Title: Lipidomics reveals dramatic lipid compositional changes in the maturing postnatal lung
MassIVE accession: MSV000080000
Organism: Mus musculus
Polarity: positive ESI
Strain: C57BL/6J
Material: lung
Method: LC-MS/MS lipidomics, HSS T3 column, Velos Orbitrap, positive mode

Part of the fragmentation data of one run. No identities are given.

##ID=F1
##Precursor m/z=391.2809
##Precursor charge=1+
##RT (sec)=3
           ProductMz    RelativeIntensity
              71.070                  142
             113.086                  406
             148.942                  999
             166.951                  191
             259.027                   31
             261.044                  277
             279.108                  926
             279.874                   33
             293.262                   21
             328.166                   26
             347.234                   24
             373.189                   73
             374.176                   44

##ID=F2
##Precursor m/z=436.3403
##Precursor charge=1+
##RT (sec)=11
           ProductMz    RelativeIntensity
             237.030                   22
             278.056                   22
             299.260                   23
             321.970                   27
             322.920                   72
             324.004                   31
             324.947                  116
             390.013                   26
             391.200                  999
             391.832                   22
             401.312                   35
             408.869                   39
             418.361                  174
             419.421                   60

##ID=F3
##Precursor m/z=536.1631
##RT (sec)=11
           ProductMz    RelativeIntensity
             149.044                  420
             167.054                  142
             221.083                   91
             223.062                   83
             239.093                   71
             281.049                  540
             299.059                  999
             341.015                   78
             344.974                  164
             355.067                   20
             359.025                  180
             415.034                  521
             503.103                   62

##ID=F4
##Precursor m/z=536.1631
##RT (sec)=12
           ProductMz    RelativeIntensity
             280.987                  255
             299.007                   20
             503.043                  418
             517.902                   31
             519.063                  999
             519.876                   30

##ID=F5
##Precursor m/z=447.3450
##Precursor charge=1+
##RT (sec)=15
           ProductMz    RelativeIntensity
              99.097                  231
             141.045                  786
             149.057                  120
             180.186                   21
             262.931                   22
             267.274                   22
             289.094                  999
             307.162                  317
             334.178                   25
             341.214                   28
             343.122                   27
             365.080                   49
             385.937                   21
             388.111                   26
             389.174                   38
             426.259                   22
             429.184                  187
             430.252                  124
             431.076                  685
             432.262                   54

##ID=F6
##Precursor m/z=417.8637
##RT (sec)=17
           ProductMz    RelativeIntensity
             105.030                  122
             189.186                   89
             197.162                   97
             211.179                  162
             255.003                  120
             277.197                   96
             333.144                  107
             337.870                  200
             354.009                  119
             354.816                  116
             355.684                  194
             357.918                  327
             358.778                  142
             369.907                   86
             373.146                  191
             376.113                  245
             376.867                  682
             383.375                  311
             384.303                  163
             399.264                  999
             400.099                  675
             401.231                  897

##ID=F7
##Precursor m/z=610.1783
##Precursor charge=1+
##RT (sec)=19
           ProductMz    RelativeIntensity
             149.044                  143
             167.054                   44
             221.082                  225
             225.040                   26
             239.093                  153
             281.048                  109
             285.007                  308
             299.059                  197
             344.974                   55
             355.067                  999
             400.981                   86
             415.034                   88
             418.990                   75

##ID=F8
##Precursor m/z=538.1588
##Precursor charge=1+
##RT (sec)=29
           ProductMz    RelativeIntensity
             149.043                  712
             150.043                   59
             151.040                  201
             167.054                  220
             221.082                  110
             223.062                  120
             225.045                   74
             239.093                   69
             281.049                  391
             282.049                  157
             283.046                  532
             299.059                  861
             300.060                  402
             301.057                  999
             344.971                  107
             345.973                   94
             346.971                  384
             359.022                   79
             361.023                  243
             415.033                   87
             416.035                  109
             417.031                  521

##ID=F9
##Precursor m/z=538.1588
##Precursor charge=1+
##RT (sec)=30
           ProductMz    RelativeIntensity
             281.089                  103
             282.146                   31
             283.038                  144
             478.457                   25
             505.092                  402
             519.836                   32
             521.125                  999
             522.039                   23

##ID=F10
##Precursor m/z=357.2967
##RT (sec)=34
           ProductMz    RelativeIntensity
             115.071                  357
             133.090                  121
             180.946                   32
             186.984                   30
             198.110                   42
             199.024                   51
             209.833                   34
             227.014                  170
             245.102                  999
             255.261                   30
             265.255                   86
             268.079                   50
             269.057                   66
             297.054                   81
             298.158                   41
             301.196                   48
             312.135                   42
             315.883                  237
             316.895                   51
             338.161                   31
             338.980                  501
             339.870                  336

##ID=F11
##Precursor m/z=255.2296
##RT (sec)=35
           ProductMz    RelativeIntensity
              83.020                   29
              87.976                   51
              95.103                   44
              97.016                   83
             109.061                   64
             123.104                   71
             125.092                   27
             127.109                   43
             141.089                   88
             143.007                   37
             147.186                   33
             151.185                   44
             169.097                   26
             171.077                  136
             177.079                   60
             195.146                  133
             196.010                   46
             209.185                   33
             213.119                  138
             219.232                  435
             227.146                   67
             237.213                  999

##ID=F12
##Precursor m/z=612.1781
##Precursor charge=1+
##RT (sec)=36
           ProductMz    RelativeIntensity
             149.043                  287
             151.040                   68
             167.053                   76
             221.082                  349
             223.077                  131
             239.092                  151
             241.091                  125
             281.051                  108
             282.053                   60
             285.008                  297
             286.007                  161
             287.006                  195
             299.057                  152
             301.056                  170
             344.974                   80
             355.067                  708
             356.067                  420
             357.065                  999
             402.982                  186
             417.030                  174
             418.999                   59
             420.987                  115

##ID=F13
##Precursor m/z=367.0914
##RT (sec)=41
           ProductMz    RelativeIntensity
             117.133                   71
             119.079                   63
             123.123                  142
             131.126                  188
             137.058                  102
             169.161                  101
             175.155                  214
             212.179                   62
             243.196                   85
             255.214                  163
             268.220                  156
             285.133                  107
             296.257                   77
             301.284                   83
             307.129                   93
             308.946                  999
             323.132                  107
             323.753                   96
             325.313                   70
             340.036                  351
             348.691                  335
             349.331                  862

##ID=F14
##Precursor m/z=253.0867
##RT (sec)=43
           ProductMz    RelativeIntensity
              99.127                   41
             109.018                   20
             135.166                   37
             138.108                   73
             138.913                   53
             141.186                   21
             151.042                   49
             153.061                   51
             161.164                   44
             165.037                   66
             167.067                   32
             195.160                   69
             196.099                  154
             197.093                   91
             207.232                   31
             210.171                   21
             211.057                   85
             213.079                   30
             217.145                  202
             235.216                  999
             236.240                  246

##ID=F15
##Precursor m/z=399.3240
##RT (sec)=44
           ProductMz    RelativeIntensity
             128.921                  100
             175.849                   41
             189.178                   44
             199.000                   73
             213.246                   46
             255.172                  514
             269.203                   57
             273.160                  243
             283.147                   55
             285.206                   50
             297.277                   41
             299.126                  523
             300.110                   60
             301.365                   63
             338.966                  116
             355.900                   52
             357.813                   68
             358.757                  110
             363.363                  122
             364.190                   47
             381.289                  999
             382.396                  115

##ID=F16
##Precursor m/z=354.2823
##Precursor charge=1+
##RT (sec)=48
           ProductMz    RelativeIntensity
              87.059                   24
             103.034                  999
             175.032                  815
             181.080                   33
             211.180                  131
             220.223                   21
             239.142                   53
             267.010                   96
             273.152                   25
             281.231                   22
             290.269                   26
             295.183                   34
             299.145                   31
             309.275                   80
             310.742                   21
             312.875                  124
             313.952                   70
             319.112                  136
             336.358                  101
             337.296                  260
             339.875                   37

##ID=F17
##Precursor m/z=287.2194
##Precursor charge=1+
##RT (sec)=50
           ProductMz    RelativeIntensity
              97.083                   95
             137.132                  105
             159.119                   56
             176.958                  841
             186.975                   80
             203.126                  116
             209.094                  197
             210.238                  100
             213.016                  232
             225.017                  165
             227.124                  517
             227.977                  227
             231.164                   77
             243.108                  116
             244.133                   90
             245.011                   95
             245.946                  128
             255.017                   75
             258.952                   90
             269.253                  999
             270.158                  110
             270.794                   85

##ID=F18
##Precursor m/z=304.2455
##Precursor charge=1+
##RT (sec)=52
           ProductMz    RelativeIntensity
             113.144                  116
             153.187                  188
             158.075                  164
             176.096                  103
             181.988                  152
             194.956                  124
             196.179                   84
             209.023                  153
             219.174                  147
             220.958                  111
             235.198                   90
             242.186                  217
             244.110                  234
             245.155                  668
             248.200                   88
             255.897                   90
             259.020                  198
             260.039                  195
             260.985                   91
             277.224                  107
             286.123                  717
             287.045                  999

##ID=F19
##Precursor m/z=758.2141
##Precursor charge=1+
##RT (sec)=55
           ProductMz    RelativeIntensity
             204.146                   36
             265.036                   61
             281.010                  456
             298.838                   54
             341.044                   60
             355.118                  254
             355.974                   92
             371.301                   95
             415.072                  107
             429.081                  755
             473.149                   42
             503.070                  999
             503.823                   94
             591.299                   37
             598.794                   74
             656.526                   46
             660.822                   60
             709.635                   58
             713.963                   49
             715.477                   91
             740.183                  152
             740.798                   60

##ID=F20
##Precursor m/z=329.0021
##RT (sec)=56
           ProductMz    RelativeIntensity
              98.984                  999
             110.915                   20
             112.970                   24
             174.991                  228
             176.987                  117
             186.049                   22
             187.109                   65
             308.773                   22

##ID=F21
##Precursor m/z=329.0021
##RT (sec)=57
           ProductMz    RelativeIntensity
             113.041                   38
             174.935                   82
             177.133                   60
             187.100                  114
             197.001                   21
             203.110                   35
             243.143                   28
             250.884                  744
             252.945                  999
             253.888                   99
             255.273                   44
             256.081                   27
             258.278                   27
             268.220                   58
             269.131                  123
             283.196                   35
             287.092                   27
             293.031                   55
             297.146                   25
             310.908                  199
             311.743                  105

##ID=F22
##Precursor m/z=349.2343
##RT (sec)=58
           ProductMz    RelativeIntensity
             101.108                  124
             149.020                  697
             207.069                   89
             226.195                  131
             229.289                   92
             233.163                  999
             235.181                  133
             247.144                  938
             250.244                  222
             251.089                  214
             264.728                  292
             285.281                  266
             289.920                  119
             291.037                  116
             304.939                   88
             306.008                  154
             307.220                  728
             313.107                  148
             321.359                  142
             331.196                  851
             332.245                  253
             349.238                  312

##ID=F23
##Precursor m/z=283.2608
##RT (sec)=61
           ProductMz    RelativeIntensity
              81.085                   30
              95.063                   21
             153.037                   22
             155.132                   44
             157.167                   43
             165.118                   31
             167.191                   56
             177.216                   36
             185.203                   34
             199.131                   63
             207.006                   40
             224.032                   50
             226.138                   27
             227.154                   61
             237.109                   75
             240.937                   24
             243.785                   20
             247.295                  181
             248.284                   42
             265.185                  999
             266.102                  217
             267.045                   36

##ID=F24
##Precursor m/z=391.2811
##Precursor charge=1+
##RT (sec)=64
           ProductMz    RelativeIntensity
             113.123                  393
             148.966                  999
             167.080                  168
             260.184                   48
             261.100                  270
             279.085                  895

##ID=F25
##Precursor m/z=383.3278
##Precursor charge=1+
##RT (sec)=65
           ProductMz    RelativeIntensity
             117.111                   88
             135.127                   85
             137.091                   83
             157.038                   90
             163.172                  236
             175.089                  118
             177.011                   97
             187.196                   82
             211.187                   65
             231.058                   59
             243.113                   64
             248.143                   79
             257.047                   70
             261.234                   79
             271.250                  182
             285.303                   99
             309.197                  100
             322.985                   95
             325.306                   63
             340.959                   61
             365.230                  999
             366.236                  167

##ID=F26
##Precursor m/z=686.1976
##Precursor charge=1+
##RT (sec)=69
           ProductMz    RelativeIntensity
             220.976                  102
             223.124                   41
             281.949                   66
             283.328                   52
             340.989                  276
             342.031                  109
             342.985                  236
             355.100                  247
             355.902                   86
             357.101                   64
             371.009                  199
             429.121                  493
             430.016                  379
             431.110                  999
             446.981                   57
             546.917                   52
             579.103                   43
             591.606                   78
             613.764                   61
             623.482                   72
             667.733                   70
             668.742                  170

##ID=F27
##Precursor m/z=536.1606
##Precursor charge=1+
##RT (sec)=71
           ProductMz    RelativeIntensity
             149.044                  458
             167.054                  159
             221.082                   80
             223.062                   75
             225.041                   40
             239.093                   67
             281.049                  513
             299.059                  999
             326.963                   28
             341.015                   65
             344.974                  213
             359.026                  170
             415.034                  401
             503.101                   21

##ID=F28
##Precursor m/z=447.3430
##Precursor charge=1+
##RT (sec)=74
           ProductMz    RelativeIntensity
             141.006                  542
             149.026                  104
             167.071                   88
             223.197                   21
             287.946                   44
             289.120                  999
             300.784                   25
             307.219                  389
             309.312                   25
             342.999                   36
             344.062                   41
             385.923                   39
             386.791                   41
             387.718                   36
             401.246                   44
             402.723                   21
             403.855                   56
             404.813                   24
             411.490                   27
             429.111                   75
             430.082                  201
             431.074                  681

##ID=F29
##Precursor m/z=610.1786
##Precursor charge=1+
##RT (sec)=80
           ProductMz    RelativeIntensity
             149.044                  142
             167.054                   40
             221.082                  242
             225.041                   23
             239.093                  138
             281.048                  116
             285.007                  296
             299.059                  230
             344.974                   54
             355.067                  999
             373.079                   21
             400.981                   99
             415.033                  103
             418.991                   83

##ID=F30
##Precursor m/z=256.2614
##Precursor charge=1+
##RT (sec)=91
           ProductMz    RelativeIntensity
              69.087                   75
             123.154                   34
             125.167                   50
             135.149                  148
             163.110                   50
             175.191                  103
             210.247                  259
             211.109                   78
             212.027                   59
             213.166                   98
             215.787                   95
             220.229                  466
             236.849                   77
             238.040                  999
             239.041                  685

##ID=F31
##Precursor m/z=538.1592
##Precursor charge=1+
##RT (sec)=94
           ProductMz    RelativeIntensity
             280.984                   59
             281.996                   70
             282.998                  128
             494.824                   20
             503.850                   25
             505.122                  374
             520.295                  102
             521.146                  999

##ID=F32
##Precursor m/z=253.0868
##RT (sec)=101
           ProductMz    RelativeIntensity
              73.090                   22
             124.101                   34
             125.095                   24
             133.091                   33
             135.033                   64
             137.037                   42
             138.115                  179
             175.078                   24
             180.037                   50
             193.148                  124
             195.122                   88
             196.184                  296
             197.000                   20
             207.205                  118
             210.194                   24
             211.021                  190
             217.220                   89
             218.080                   21
             225.180                   24
             235.125                  999
             236.135                  188

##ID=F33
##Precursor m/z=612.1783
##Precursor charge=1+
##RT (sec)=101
           ProductMz    RelativeIntensity
             149.044                  212
             151.040                   63
             221.082                  240
             222.083                   65
             223.080                  117
             239.093                  218
             241.091                   96
             281.049                   69
             283.045                   64
             285.007                  272
             286.007                  135
             287.005                  179
             299.059                  167
             300.056                   69
             301.057                  113
             355.067                  649
             356.067                  313
             357.065                  999
             402.977                  135
             420.987                  110
             451.529                   46
             472.935                   46

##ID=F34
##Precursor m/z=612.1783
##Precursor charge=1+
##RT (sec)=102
           ProductMz    RelativeIntensity
             221.079                   55
             222.131                   22
             223.010                   52
             281.138                   68
             283.012                   48
             355.124                  495
             356.005                  367
             356.995                  999
             357.838                   38
             370.888                   37
             371.984                   63
             373.160                   69
             491.017                   24
             540.109                   26
             549.474                   23
             551.980                   23
             566.886                   60
             567.945                   21
             579.241                   90
             594.497                   79
             595.247                  119

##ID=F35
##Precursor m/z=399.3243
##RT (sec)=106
           ProductMz    RelativeIntensity
             111.113                   77
             129.068                   72
             199.187                  110
             247.264                   84
             255.158                  924
             273.149                  200
             287.259                   89
             299.091                  949
             301.136                   53
             307.178                   51
             323.935                   50
             329.294                   86
             337.220                   58
             339.732                  130
             341.301                   62
             354.762                   88
             356.939                   70
             357.883                   63
             358.875                   62
             363.342                   61
             381.276                  999
             382.204                   48

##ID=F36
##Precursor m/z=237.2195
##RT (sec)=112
           ProductMz    RelativeIntensity
              93.069                   24
              95.085                   32
              97.100                   37
             109.101                   34
             116.967                  999
             121.100                   46
             123.116                   27
             134.978                  108
             135.116                   49
             149.131                   30
             163.147                   27
             170.924                   29
             195.034                  339
             210.916                  118
             219.209                   77
             237.219                  172

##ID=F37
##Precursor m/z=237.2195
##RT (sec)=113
           ProductMz    RelativeIntensity
              95.125                   53
              97.089                   29
             103.134                   37
             110.123                   29
             121.034                   37
             123.091                   37
             139.160                   88
             147.149                   36
             149.111                   62
             151.152                   44
             153.048                   45
             154.067                   53
             155.073                   32
             163.074                   76
             166.195                   29
             177.029                   46
             191.170                   71
             194.978                  406
             201.121                   53
             210.232                   50
             219.104                  999
             219.931                  122

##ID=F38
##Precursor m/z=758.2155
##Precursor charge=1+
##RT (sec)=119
           ProductMz    RelativeIntensity
             184.115                   66
             221.099                   61
             280.976                  500
             295.088                   56
             299.075                  102
             341.142                  204
             355.116                   39
             397.466                   47
             415.050                   44
             429.087                  472
             445.232                   79
             503.131                  999
             519.165                   40
             532.332                   57
             552.350                   39
             651.701                   48
             713.777                   52
             714.764                   90
             715.555                   40
             739.670                   66
             741.044                   82
             742.443                   46

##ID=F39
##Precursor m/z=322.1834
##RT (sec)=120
           ProductMz    RelativeIntensity
             181.176                   39
             196.095                   48
             221.037                   36
             223.045                   39
             231.033                   27
             241.211                   79
             243.969                   40
             255.870                   26
             260.974                   42
             262.028                  145
             263.036                   55
             264.153                   38
             274.029                   55
             277.146                  999
             278.008                  108
             280.249                   91
             280.905                  129
             281.748                  117
             287.041                   63
             294.246                   90
             304.105                  416
             305.087                  301

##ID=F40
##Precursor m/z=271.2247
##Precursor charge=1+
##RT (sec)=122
           ProductMz    RelativeIntensity
             125.024                   79
             137.133                   99
             139.071                  228
             155.950                  211
             192.165                  268
             195.070                  187
             199.150                  523
             201.230                  262
             203.154                   90
             211.139                  359
             225.201                  313
             226.155                  410
             228.186                  142
             229.066                  279
             235.259                  773
             243.025                   77
             254.184                  999

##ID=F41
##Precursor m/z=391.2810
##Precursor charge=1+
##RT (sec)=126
           ProductMz    RelativeIntensity
             113.099                  377
             148.975                  968
             167.053                  241
             247.079                   24
             261.026                  282
             277.900                   26
             279.152                  999
             346.354                   21
             347.051                   23
             373.152                   47
             374.027                   26

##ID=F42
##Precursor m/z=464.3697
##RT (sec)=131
           ProductMz    RelativeIntensity
             158.170                   24
             193.107                   46
             269.210                   21
             287.201                   24
             383.361                  110
             389.911                   21
             401.377                   37
             402.875                   75
             404.112                   50
             405.044                   47
             406.084                   47
             419.280                  547
             420.142                  130
             423.993                   37
             425.120                   27
             447.061                  999
             447.690                   63

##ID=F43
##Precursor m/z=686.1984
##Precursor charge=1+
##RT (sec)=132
           ProductMz    RelativeIntensity
             268.915                   44
             297.207                   49
             340.994                   66
             342.967                  101
             355.143                  272
             356.188                   32
             357.058                  281
             370.026                   40
             384.977                   30
             429.085                  373
             430.165                  326
             431.047                  999
             570.185                   46
             597.878                   74
             643.043                   43
             644.174                   51
             649.272                   71
             649.994                   50
             664.015                   56
             667.407                   60
             668.985                   33
             676.823                   51

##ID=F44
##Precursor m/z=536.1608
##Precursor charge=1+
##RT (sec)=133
           ProductMz    RelativeIntensity
             149.044                  451
             167.054                  180
             221.083                   95
             223.062                   85
             225.041                   38
             239.093                   54
             281.049                  500
             299.059                  999
             326.963                   33
             341.015                   74
             344.974                  214
             359.025                  167
             415.034                  411

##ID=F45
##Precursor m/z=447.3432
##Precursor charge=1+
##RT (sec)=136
           ProductMz    RelativeIntensity
              83.109                   33
              85.115                  218
              99.130                  219
             141.040                  828
             148.999                  133
             263.073                   32
             284.925                   38
             288.974                  999
             307.158                  323
             321.328                   31
             333.081                   57
             343.017                  122
             365.987                   32
             384.012                   31
             390.865                   76
             402.238                  105
             402.953                   34
             425.811                   57
             429.117                  164
             430.114                   94
             431.070                  779
             432.060                   29

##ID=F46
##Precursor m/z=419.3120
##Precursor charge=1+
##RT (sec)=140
           ProductMz    RelativeIntensity
             127.094                  442
             148.932                   64
             179.051                   74
             259.842                   39
             275.025                  999
             289.063                   74
             291.263                   44
             293.171                  695
             321.745                   59
             356.027                   87
             358.875                  212
             360.091                   70
             363.122                   39
             366.204                   94
             373.386                   58
             376.978                  188
             377.915                   79
             378.831                   75
             383.466                  100
             400.884                  412
             401.695                  112
             402.316                   76

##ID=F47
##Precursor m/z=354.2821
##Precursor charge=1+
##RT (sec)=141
           ProductMz    RelativeIntensity
             103.119                  999
             127.067                   28
             175.077                  538
             207.239                   29
             211.137                  161
             235.177                   22
             239.238                   25
             246.224                   21
             256.016                   35
             256.959                   59
             263.079                   27
             266.961                   86
             277.133                   25
             280.158                   30
             291.232                   24
             294.916                  124
             296.056                   47
             305.979                   24
             309.220                  192
             336.076                  198
             337.070                  751
             340.323                   24

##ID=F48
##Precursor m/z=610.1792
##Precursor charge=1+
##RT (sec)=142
           ProductMz    RelativeIntensity
             149.044                  157
             167.054                   50
             221.082                  211
             225.041                   23
             239.093                  142
             281.049                  113
             285.007                  311
             299.059                  203
             344.974                   65
             355.067                  999
             400.981                   87
             415.034                   92
             418.990                   73

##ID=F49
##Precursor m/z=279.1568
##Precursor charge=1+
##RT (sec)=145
           ProductMz    RelativeIntensity
             121.107                   44
             135.049                   31
             139.086                   33
             141.125                   28
             149.025                  142
             150.093                   30
             153.099                   30
             165.102                   41
             167.116                  143
             197.108                   33
             204.989                  999
             207.124                   93
             218.779                   57
             221.010                   52
             222.192                   82
             223.212                   28
             236.213                  331
             237.953                   67
             246.144                   28
             251.158                   82
             261.245                  407
             262.140                  129

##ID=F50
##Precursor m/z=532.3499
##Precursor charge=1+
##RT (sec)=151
           ProductMz    RelativeIntensity
             319.107                   42
             375.169                  999
             431.231                  790
             487.293                  276
             532.350                   50

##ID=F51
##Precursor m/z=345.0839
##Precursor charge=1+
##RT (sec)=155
           ProductMz    RelativeIntensity
             131.009                   75
             147.010                   78
             171.073                   71
             173.178                   59
             203.023                  115
             231.261                   77
             236.234                   77
             246.792                  115
             269.048                   60
             282.276                   96
             284.033                   72
             285.214                  320
             286.873                  103
             289.113                   74
             300.185                  384
             302.214                   56
             303.031                  282
             306.932                  140
             313.165                  106
             317.032                   51
             327.196                  999
             328.048                  427

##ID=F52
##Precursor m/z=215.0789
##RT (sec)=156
           ProductMz    RelativeIntensity
              95.085                  243
             125.095                  145
             132.958                  181
             142.004                  163
             154.940                  237
             159.115                  125
             164.017                  127
             168.174                  138
             192.864                  233
             194.768                  125
             210.877                  136
             215.079                  999

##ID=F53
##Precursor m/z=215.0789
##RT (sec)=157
           ProductMz    RelativeIntensity
              71.046                   40
             117.046                   93
             127.096                  133
             139.925                  120
             153.026                   57
             155.128                  851
             157.026                   69
             169.109                  151
             171.149                   83
             172.092                  212
             173.109                  213
             174.084                   61
             175.032                   50
             179.002                   95
             187.044                  114
             197.053                  999
             198.018                  534
             199.952                  163

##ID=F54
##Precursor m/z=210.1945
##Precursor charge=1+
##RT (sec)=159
           ProductMz    RelativeIntensity
             138.028                  999
             149.182                   25
             150.141                   58
             152.139                   30
             153.129                  130
             163.204                   45
             164.150                   59
             168.142                   61
             174.107                   22
             181.170                   31
             192.058                  512
             192.955                   54

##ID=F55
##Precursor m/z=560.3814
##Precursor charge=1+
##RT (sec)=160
           ProductMz    RelativeIntensity
             159.048                   52
             281.971                   63
             358.258                   76
             387.316                   65
             388.283                  110
             399.363                   57
             403.244                  999
             435.690                   68
             439.401                   58
             462.208                   56
             467.384                   89
             479.361                   67
             482.210                   67
             497.345                  432
             514.764                   99
             515.375                  425
             525.415                   56
             537.288                   66
             539.018                   65
             541.463                   62
             542.334                  175
             543.393                  346

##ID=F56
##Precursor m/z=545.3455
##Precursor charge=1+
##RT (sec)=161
           ProductMz    RelativeIntensity
             261.253                   66
             295.226                   80
             299.257                   94
             373.409                  194
             388.112                  185
             393.180                  102
             405.243                   67
             406.437                  102
             420.399                  384
             430.441                   90
             435.652                   92
             454.192                   71
             455.455                   76
             464.341                  152
             482.463                  449
             485.396                  117
             487.307                   91
             500.195                  999
             509.055                  237
             510.341                  165
             527.339                  540
             528.216                  201

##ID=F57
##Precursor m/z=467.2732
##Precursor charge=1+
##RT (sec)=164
           ProductMz    RelativeIntensity
             313.186                   49
             343.251                   42
             344.225                   52
             404.213                   26
             411.044                  205
             412.001                   29
             421.453                   44
             422.281                  136
             431.364                   29
             444.451                   23
             449.332                  467
             450.145                  999
             451.109                   36
             458.686                   79

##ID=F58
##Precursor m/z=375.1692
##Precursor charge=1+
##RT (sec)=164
           ProductMz    RelativeIntensity
             263.045                  598
             319.107                  999
             375.169                  440

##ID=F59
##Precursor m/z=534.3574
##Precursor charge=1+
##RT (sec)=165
           ProductMz    RelativeIntensity
             320.110                   46
             321.113                   41
             375.170                  135
             376.173                  763
             377.175                  954
             431.232                   45
             432.234                  431
             433.237                  999
             458.057                   22
             488.297                   46
             489.300                  415
             534.359                   66

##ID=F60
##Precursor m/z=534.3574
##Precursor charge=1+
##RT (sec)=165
           ProductMz    RelativeIntensity
             432.250                   92
             433.232                  186
             471.339                   23
             488.335                  160
             489.261                  999
             489.940                   56
             516.388                   24
             517.296                   55

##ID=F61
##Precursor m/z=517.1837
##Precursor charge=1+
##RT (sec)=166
           ProductMz    RelativeIntensity
             269.275                   46
             271.248                  109
             303.329                   48
             345.426                   49
             360.212                  232
             363.339                  487
             364.302                  102
             386.309                   60
             392.390                  321
             417.289                   47
             436.374                  156
             454.313                  277
             457.274                  110
             459.510                   48
             471.397                  102
             472.367                  646
             473.281                   77
             481.534                   45
             498.316                  106
             499.249                  999
             500.299                  430
             509.470                   69

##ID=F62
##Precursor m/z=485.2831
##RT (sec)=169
           ProductMz    RelativeIntensity
             187.144                   74
             313.200                   65
             332.008                   57
             341.372                   75
             367.675                   91
             387.314                   74
             392.838                   97
             404.289                  107
             411.226                   75
             422.142                  365
             423.820                   86
             429.159                  144
             439.422                  270
             440.323                  518
             441.371                   76
             449.275                  124
             467.183                  999
             468.233                  419
             469.098                   55
             476.210                  167
             477.217                  108
             480.031                  109

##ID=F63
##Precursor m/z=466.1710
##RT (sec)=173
           ProductMz    RelativeIntensity
              97.064                   23
             179.152                   21
             337.021                  190
             393.083                  999
             410.062                   57
             446.367                   22
             449.145                  165
             466.176                   24
